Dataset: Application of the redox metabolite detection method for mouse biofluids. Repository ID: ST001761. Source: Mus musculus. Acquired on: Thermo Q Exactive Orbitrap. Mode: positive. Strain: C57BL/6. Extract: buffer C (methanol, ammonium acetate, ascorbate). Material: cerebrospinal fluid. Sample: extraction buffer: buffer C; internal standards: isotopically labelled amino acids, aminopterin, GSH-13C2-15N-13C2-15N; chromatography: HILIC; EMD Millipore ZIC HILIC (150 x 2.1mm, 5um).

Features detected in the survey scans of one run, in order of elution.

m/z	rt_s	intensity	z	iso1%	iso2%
120.044	241	1.7e4	-	-	-
226.097	242	3.5e4	-	-	-
314.146	242	2.9e4	-	-	-
489.360	242	2.8e4	-	-	-
131.085	242	2.1e4	-	-	-
164.136	244	2.5e4	-	-	-
122.096	244	2.4e4	-	-	-
136.076	244	1.6e4	-	-	-
811.754	245	2.6e4	-	-	-
439.381	245	2.3e4	-	-	-
156.065	245	2.1e4	-	-	-
892.828	245	1.8e4	-	-	-
533.387	247	4.5e4	-	-	-
140.118	247	4.0e4	-	-	-
422.337	247	3.8e4	-	-	-
205.137	247	3.6e4	-	-	-
806.721	247	3.4e4	-	-	-
333.299	247	3.4e4	-	-	-
72.081	247	3.4e4	-	-	-
929.833	247	3.3e4	-	-	-
378.357	247	3.1e4	-	-	-
880.826	247	2.8e4	-	-	-
322.258	247	2.6e4	-	-	-
444.308	247	2.6e4	-	-	-
738.658	247	2.5e4	-	-	-
118.086	247	2.4e4	-	-	-
90.091	247	2.4e4	-	-	-
657.584	247	2.3e4	-	-	-
279.180	247	2.3e4	-	-	-
116.071	247	2.3e4	-	-	-
866.811	247	2.2e4	-	-	-
277.179	247	2.1e4	-	-	-
103.131	247	2.1e4	-	-	-
346.310	247	1.9e4	-	-	-
269.100	248	5.7e4	-	-	-
74.099	248	4.4e4	-	-	-
449.293	248	3.3e4	-	-	-
425.363	248	2.5e4	-	-	-
444.404	248	2.3e4	-	-	-
490.400	248	2.0e4	-	-	-
384.253	248	1.7e4	-	-	-
220.198	248	1.7e4	-	-	-
156.948	250	2.7e4	-	-	-
300.201	250	2.5e4	-	-	-
268.089	250	2.0e4	-	-	-
372.077	250	2.0e4	-	-	-
175.112	251	3.5e4	-	-	-
181.090	251	3.1e4	-	-	-
221.074	251	1.7e4	-	-	-
865.801	256	3.2e4	-	-	-
160.133	256	2.7e4	-	-	-
600.467	256	2.7e4	-	-	-
142.086	256	2.4e4	-	-	-
174.112	256	2.4e4	-	-	-
853.800	256	2.4e4	-	-	-
337.143	256	2.3e4	-	-	-
638.570	256	1.7e4	-	-	-
408.272	257	6.6e4	-	-	-
446.975	257	5.5e4	-	-	-
74.060	257	3.3e4	-	-	-
740.674	257	2.9e4	-	-	-
426.209	257	2.8e4	-	-	-
710.627	257	2.8e4	-	-	-
122.060	257	2.8e4	-	-	-
795.723	257	2.7e4	-	-	-
370.431	257	2.7e4	-	-	-
464.143	257	2.6e4	-	-	-
155.047	257	2.6e4	-	-	-
193.159	257	2.2e4	-	-	-
169.086	257	2.1e4	-	-	-
140.107	257	1.7e4	-	-	-
479.001	259	4.3e4	-	-	-
933.863	259	3.2e4	-	-	-
229.086	259	2.8e4	-	-	-
329.159	259	2.6e4	-	-	-
178.972	259	2.3e4	-	-	-
278.247	259	2.0e4	-	-	-
477.397	259	2.0e4	-	-	-
352.305	259	1.9e4	-	-	-
809.740	260	2.8e4	-	-	-
907.847	260	2.7e4	-	-	-
372.318	260	2.6e4	-	-	-
712.643	262	3.5e4	-	-	-
448.349	262	2.9e4	-	-	-
99.055	262	2.6e4	-	-	-
863.786	262	2.3e4	-	-	-
285.200	262	2.3e4	-	-	-
202.107	263	5.0e4	-	-	-
580.322	263	3.8e4	-	-	-
364.341	263	3.8e4	-	-	-
172.141	263	3.1e4	-	-	-
288.253	263	2.8e4	-	-	-
780.705	263	2.7e4	-	-	-
170.165	263	2.5e4	-	-	-
188.129	263	2.4e4	-	-	-
361.221	263	2.4e4	-	-	-
682.596	263	2.3e4	-	-	-
221.074	263	2.1e4	-	-	-
300.201	263	2.0e4	-	-	-
616.477	263	2.0e4	-	-	-
180.110	263	1.9e4	-	-	-
332.005	263	1.8e4	-	-	-
289.273	265	4.0e4	-	-	-
233.174	265	3.4e4	-	-	-
126.066	265	2.6e4	-	-	-
629.552	265	2.5e4	-	-	-
797.739	265	2.3e4	-	-	-
760.218	265	2.0e4	-	-	-
195.024	266	2.8e4	-	-	-
291.059	266	2.5e4	-	-	-
685.615	266	2.4e4	-	-	-
223.063	266	1.9e4	-	-	-
88.021	266	1.7e4	-	-	-
217.107	268	2.7e4	-	-	-
111.055	268	2.2e4	-	-	-
207.017	268	2.1e4	-	-	-
283.165	269	2.8e4	-	-	-
496.420	269	2.6e4	-	-	-
143.081	271	6.0e4	-	-	-
358.201	271	3.4e4	-	-	-
236.113	271	3.1e4	-	-	-
256.175	271	2.3e4	-	-	-
172.060	271	2.0e4	-	-	-
180.159	272	3.0e4	-	-	-
439.381	272	2.5e4	-	-	-
929.832	272	2.1e4	-	-	-
284.294	272	2.0e4	-	-	-
268.190	272	1.9e4	-	-	-
136.076	272	1.8e4	-	-	-
168.138	274	2.5e4	-	-	-
140.107	274	1.7e4	-	-	-
574.494	274	1.7e4	-	-	-
490.400	275	1.8e4	-	-	-
588.446	277	4.4e4	-	-	-
139.075	277	2.9e4	-	-	-
226.080	277	2.6e4	-	-	-
91.054	277	2.3e4	-	-	-
164.136	277	2.1e4	-	-	-
210.133	278	5.2e4	-	-	-
227.175	278	2.9e4	-	-	-
346.310	278	2.7e4	-	-	-
890.813	278	2.6e4	-	-	-
294.263	278	2.4e4	-	-	-
122.096	278	2.4e4	-	-	-
288.253	278	1.8e4	-	-	-
369.351	280	3.1e4	-	-	-
115.075	280	2.5e4	-	-	-
278.247	280	2.3e4	-	-	-
846.751	280	2.2e4	-	-	-
183.138	280	2.2e4	-	-	-
259.190	280	1.4e4	-	-	-
600.467	281	2.3e4	-	-	-
425.364	281	2.2e4	-	-	-
168.946	281	2.0e4	-	-	-
158.190	281	2.0e4	-	-	-
227.200	281	1.9e4	-	-	-
191.128	281	1.7e4	-	-	-
136.048	283	3.8e4	-	-	-
166.072	283	3.5e4	-	-	-
227.125	284	3.3e4	-	-	-
273.253	286	2.6e4	-	-	-
120.044	286	2.1e4	-	-	-
865.801	286	2.1e4	-	-	-
194.154	286	2.0e4	-	-	-
549.412	286	1.8e4	-	-	-
165.127	286	1.5e4	-	-	-
234.149	287	2.1e4	-	-	-
540.447	287	1.9e4	-	-	-
806.721	287	1.5e4	-	-	-
658.508	289	2.9e4	-	-	-
118.065	289	2.6e4	-	-	-
218.139	289	2.5e4	-	-	-
338.341	289	2.5e4	-	-	-
181.122	289	2.3e4	-	-	-
388.342	289	2.1e4	-	-	-
75.093	289	1.7e4	-	-	-
304.899	290	1.9e4	-	-	-
268.190	290	1.5e4	-	-	-
663.452	292	3.3e4	-	-	-
247.226	292	2.8e4	-	-	-
229.199	292	2.6e4	-	-	-
626.534	292	2.2e4	-	-	-
654.565	292	2.0e4	-	-	-
220.077	294	5.9e4	-	-	-
188.129	294	3.1e4	-	-	-
185.117	294	2.5e4	-	-	-
196.126	294	2.3e4	-	-	-
550.217	294	2.1e4	-	-	-
158.090	294	1.9e4	-	-	-
251.070	294	1.7e4	-	-	-
289.040	295	3.2e4	-	-	-
795.724	295	2.0e4	-	-	-
445.334	295	1.7e4	-	-	-
131.085	297	2.7e4	-	-	-
404.308	297	1.7e4	-	-	-
241.154	298	6.3e4	-	-	-
111.081	298	4.5e4	-	-	-
322.910	298	2.9e4	-	-	-
186.196	298	2.8e4	-	-	-
74.098	298	2.8e4	-	-	-
